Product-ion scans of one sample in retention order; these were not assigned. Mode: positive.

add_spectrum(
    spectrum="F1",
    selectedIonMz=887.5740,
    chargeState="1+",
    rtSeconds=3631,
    mz_values=[441.398, 455.444, 469.389, 547.508, 627.566, 827.711, 869.703],
    intensity_values=[18, 6, 21, 4, 100, 4, 12]
)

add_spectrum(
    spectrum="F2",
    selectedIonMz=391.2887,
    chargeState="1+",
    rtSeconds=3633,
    mz_values=[113.104, 149.050, 167.029, 233.150, 261.158, 279.137, 289.190, 373.423],
    intensity_values=[30, 57, 16, 5, 12, 100, 5, 13]
)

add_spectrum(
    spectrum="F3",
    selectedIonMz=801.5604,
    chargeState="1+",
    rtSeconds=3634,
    mz_values=[203.195, 219.138, 219.880, 560.322, 728.153, 743.404, 758.855, 783.697, 784.576, 793.167],
    intensity_values=[8, 100, 5, 6, 6, 6, 7, 24, 30, 45]
)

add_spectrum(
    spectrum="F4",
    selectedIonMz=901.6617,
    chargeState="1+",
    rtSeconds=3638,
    mz_values=[325.283, 427.432, 441.311, 455.067, 457.556, 469.453, 532.572, 592.502, 604.559, 668.409, 707.904, 800.203, 829.684, 841.786, 845.422, 847.591, 866.574, 869.558, 870.657, 883.863, 884.726, 885.915],
    intensity_values=[28, 37, 48, 36, 16, 51, 16, 19, 41, 24, 34, 12, 48, 38, 18, 45, 54, 33, 77, 100, 53, 17]
)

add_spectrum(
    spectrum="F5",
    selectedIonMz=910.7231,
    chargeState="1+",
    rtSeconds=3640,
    mz_values=[283.119, 347.203, 391.179, 443.352, 477.870, 576.692, 644.565, 650.651, 707.766, 778.391, 826.032, 878.800],
    intensity_values=[19, 5, 6, 12, 8, 10, 4, 100, 6, 15, 9, 7]
)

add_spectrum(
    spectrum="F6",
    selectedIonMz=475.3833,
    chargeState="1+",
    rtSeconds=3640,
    mz_values=[97.092, 99.098, 113.074, 141.076, 148.971, 155.102, 167.058, 169.151, 289.080, 303.182, 307.171, 317.215, 321.258, 335.217, 457.479],
    intensity_values=[6, 55, 28, 67, 13, 53, 8, 33, 100, 56, 59, 57, 42, 38, 11]
)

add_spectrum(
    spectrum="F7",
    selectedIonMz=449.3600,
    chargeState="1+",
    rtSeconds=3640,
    mz_values=[85.113, 99.066, 100.101, 141.076, 142.084, 143.137, 148.949, 151.003, 289.062, 290.143, 291.116, 308.205, 309.154, 431.340],
    intensity_values=[40, 24, 17, 86, 60, 14, 8, 7, 52, 100, 96, 27, 32, 13]
)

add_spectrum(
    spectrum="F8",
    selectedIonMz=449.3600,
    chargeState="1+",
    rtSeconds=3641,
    mz_values=[85.098, 99.062, 100.080, 141.090, 142.067, 143.077, 148.949, 150.068, 289.174, 290.157, 291.122, 307.249, 308.145, 309.254, 399.345, 431.381],
    intensity_values=[39, 26, 17, 97, 58, 21, 9, 7, 37, 93, 100, 10, 33, 37, 5, 14]
)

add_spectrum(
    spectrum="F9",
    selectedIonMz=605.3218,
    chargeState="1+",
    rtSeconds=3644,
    mz_values=[159.082, 193.043, 213.166, 215.145, 223.054, 241.065, 243.177, 271.209, 279.117, 297.128, 335.181, 343.090, 361.101, 493.195, 549.260, 605.322],
    intensity_values=[12, 9, 12, 28, 21, 8, 10, 70, 100, 13, 62, 9, 6, 7, 5, 68]
)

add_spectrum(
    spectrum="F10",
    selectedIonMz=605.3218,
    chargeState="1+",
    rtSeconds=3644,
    mz_values=[159.058, 215.116, 223.024, 241.068, 243.184, 271.219, 279.119, 297.121, 335.178, 343.119, 353.202, 437.224, 493.221, 549.280],
    intensity_values=[4, 11, 8, 12, 6, 41, 43, 16, 100, 4, 5, 6, 24, 71]
)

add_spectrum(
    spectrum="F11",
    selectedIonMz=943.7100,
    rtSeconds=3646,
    mz_values=[303.202, 372.912, 413.452, 465.308, 469.338, 483.302, 497.438, 541.783, 549.502, 575.436, 602.517, 632.640, 673.549, 692.286, 699.777, 727.326, 745.348, 753.411, 823.746, 829.893, 841.469, 843.553, 858.972, 885.672, 908.786, 914.736, 925.897, 926.731],
    intensity_values=[7, 6, 5, 9, 100, 41, 46, 6, 11, 8, 4, 5, 5, 9, 9, 5, 13, 16, 6, 4, 8, 6, 7, 11, 6, 10, 67, 35]
)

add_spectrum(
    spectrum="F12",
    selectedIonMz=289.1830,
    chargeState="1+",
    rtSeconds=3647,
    mz_values=[98.985, 106.088, 124.002, 125.001, 162.977, 166.862, 167.102, 172.972, 174.916, 179.062, 185.221, 253.255],
    intensity_values=[100, 51, 54, 66, 60, 42, 44, 68, 91, 39, 42, 40]
)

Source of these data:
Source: Mus musculus
MS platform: LTQ Orbitrap Velos
Preparation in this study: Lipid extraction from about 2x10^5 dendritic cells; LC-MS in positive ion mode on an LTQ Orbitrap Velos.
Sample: time: 8 h; treatment: West Nile virus wild type (WNV-NY); method: lipidomics, positive mode, LTQ Orbitrap Velos; material: dendritic cells
Study: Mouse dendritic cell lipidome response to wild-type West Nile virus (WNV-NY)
